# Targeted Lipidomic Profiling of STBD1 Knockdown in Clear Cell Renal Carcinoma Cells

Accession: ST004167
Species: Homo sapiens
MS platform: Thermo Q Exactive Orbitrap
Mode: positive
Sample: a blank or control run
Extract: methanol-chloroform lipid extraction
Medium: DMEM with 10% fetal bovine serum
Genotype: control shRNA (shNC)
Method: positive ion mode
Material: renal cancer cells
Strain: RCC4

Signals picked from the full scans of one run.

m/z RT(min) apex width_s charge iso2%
272.9694 0.72 8.6e4 5 - -
239.2245 0.74 2.5e5 6 - -
248.1490 0.77 3.9e5 4 - -
485.3587 0.77 3.9e5 6 - -
205.0971 0.77 3.7e5 6 - -
388.2541 0.77 3.0e5 7 - -
476.3069 0.77 2.1e5 6 - -
219.1337 0.77 1.9e5 7 - -
283.1749 0.77 1.8e5 7 - -
289.0405 0.79 2.6e5 7 - -
432.2802 0.79 2.5e5 4 - -
327.2012 0.79 1.7e5 6 - -
297.1901 0.79 1.5e5 6 - -
356.0668 0.79 1.3e5 7 - -
325.2215 0.82 4.0e5 4 - -
287.1462 0.82 3.6e5 6 - -
333.1882 0.82 3.5e5 6 - -
223.1537 0.82 3.2e5 6 - -
243.1202 0.82 2.4e5 9 - -
325.2484 0.82 1.5e5 6 - -
247.0940 0.84 3.1e5 6 - -
324.2742 1.15 1.7e5 6 - -
433.1775 1.17 1.8e5 7 - -
752.5148 1.20 7.1e4 9 - -
428.3132 1.22 3.0e5 6 - -
456.3654 1.22 2.9e5 7 - -
288.2529 1.22 2.1e5 9 - -
500.2775 1.22 1.2e5 9 - -
708.4891 1.22 9.7e4 9 - -
422.3029 1.24 8.8e4 28 - -
270.2423 1.24 8.8e4 11 - -
366.2996 1.24 6.4e4 9 - -
240.2681 1.24 4.8e4 11 - -
663.4530 1.24 4.6e4 14 - -
334.2139 1.27 1.5e5 9 - -
664.4613 1.27 1.4e5 9 - -
318.2399 1.27 1.3e5 12 - -
226.2520 1.27 7.1e4 11 - -
265.2157 1.27 5.8e4 11 - -
384.2872 1.30 3.2e5 9 - -
302.2819 1.30 2.6e5 9 - -
611.5886 1.30 2.5e5 6 - -
256.2994 1.30 2.3e5 9 - -
633.5713 1.30 1.9e5 6 - -
677.5972 1.30 1.7e5 5 - -
296.2582 1.30 1.6e5 11 - -
620.4365 1.30 1.5e5 8 - -
660.4885 1.30 9.1e4 9 - -
366.2573 1.30 7.5e4 8 - -
252.2036 1.30 4.6e4 12 - -
272.2942 1.32 2.6e5 8 - -
568.3397 1.32 1.5e5 6 - -
372.3103 1.32 1.2e5 8 - -
572.4365 1.32 1.2e5 6 - -
576.4103 1.32 1.2e5 8 - -
468.3082 1.32 1.0e5 8 - -
532.3841 1.32 9.8e4 8 - -
358.3675 1.32 8.8e4 8 - -
267.1715 1.32 7.2e4 5 - -
345.3155 1.32 6.6e4 9 - -
616.4623 1.32 6.5e4 9 - -
494.3239 1.35 2.1e5 10 - -
526.2930 1.35 1.4e5 6 - -
408.2871 1.35 1.2e5 22 - -
484.3841 1.35 1.2e5 8 - -
488.3579 1.35 1.0e5 8 - -
237.2322 1.35 8.6e4 5 - -
444.3316 1.35 6.4e4 8 - -
328.3206 1.38 2.3e5 11 1 -
352.3207 1.38 1.1e5 19 - -
427.0677 1.38 8.0e4 10 - -
330.2999 1.38 7.8e4 6 - -
547.2693 1.40 1.5e5 10 - -
564.2959 1.40 1.5e5 14 - -
392.3133 1.40 1.4e5 16 1 -
722.5049 1.40 1.2e5 13 1 -
544.3402 1.40 1.1e5 11 - -
214.2527 1.40 1.1e5 8 - -
344.3157 1.40 1.0e5 8 - -
585.2250 1.40 8.5e4 10 - -
440.3581 1.40 8.1e4 6 - -
370.3313 1.40 8.1e4 19 - -
554.2886 1.40 7.0e4 8 - -
398.3266 1.40 6.3e4 8 - -
396.3320 1.40 6.3e4 8 - -
854.5837 1.40 5.2e4 10 - -
411.0935 1.40 5.2e4 8 - -
523.4814 1.40 4.2e4 10 - -
592.3274 1.40 4.0e4 10 - -
634.3738 1.40 2.9e4 8 - -
277.2161 1.40 2.7e4 21 - -
434.3224 1.40 2.1e4 6 - -
592.5415 1.40 2.0e4 8 - -
316.3209 1.43 2.2e5 13 1 -
502.2930 1.43 1.5e5 8 1 -
394.3293 1.43 1.3e5 14 - -
501.4992 1.43 1.1e5 8 - -
339.2894 1.43 9.4e4 13 - -
766.5310 1.43 8.9e4 11 - -
410.3032 1.43 6.4e4 10 - -
